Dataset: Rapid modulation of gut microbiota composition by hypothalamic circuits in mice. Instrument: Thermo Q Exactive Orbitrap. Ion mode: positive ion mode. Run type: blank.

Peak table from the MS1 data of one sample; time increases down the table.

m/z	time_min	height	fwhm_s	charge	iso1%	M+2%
157.006	26.32	1.9e4	48	-	-	-
62.060	26.38	2.4e5	205	-	-	-
83.080	26.38	1.8e5	38	-	-	-
114.070	26.38	5.3e4	99	-	-	-
252.900	26.38	4.2e4	138	-	-	-
197.980	26.38	2.7e4	135	-	-	-
231.170	26.38	2.2e4	16	-	-	-
150.091	26.38	2.2e4	118	-	-	-
208.133	26.38	2.0e4	189	-	-	-
503.501	26.38	1.7e4	32	-	-	-
192.102	26.38	1.7e4	32	-	-	-
212.139	26.43	1.8e4	19	-	-	-
106.068	26.43	1.6e4	19	-	-	-
82.053	26.54	6.3e4	19	-	-	-
225.881	26.54	2.7e4	67	-	-	-
175.086	26.54	1.6e4	35	-	-	-
200.972	26.54	1.5e4	22	-	-	-
72.081	26.59	2.1e5	16	-	-	-
228.134	26.59	2.3e4	19	-	-	-
113.107	26.59	1.7e4	67	-	-	-
359.843	26.59	1.3e4	26	-	-	-
300.289	26.64	2.2e4	61	-	-	-
184.108	26.64	1.8e4	54	-	-	-
81.065	26.70	5.1e4	13	-	-	-
662.570	26.70	2.5e4	61	-	-	-
180.088	26.75	2.9e4	42	-	-	-
351.854	26.75	2.7e4	122	-	-	-
159.113	26.75	2.4e4	86	-	-	-
139.123	26.75	2.0e4	26	-	-	-
139.095	26.75	1.7e4	16	-	-	-
441.340	26.75	1.4e4	35	-	-	-
96.057	26.80	5.6e4	61	-	-	-
114.070	26.80	4.2e4	51	-	-	-
162.076	26.80	3.8e4	42	-	-	-
426.321	26.80	3.8e4	70	-	-	-
191.885	26.80	3.1e4	195	-	-	-
162.112	26.80	2.9e4	29	-	-	-
232.988	26.80	2.5e4	64	-	-	-
138.043	26.80	2.1e4	22	-	-	-
198.978	26.80	2.1e4	29	-	-	-
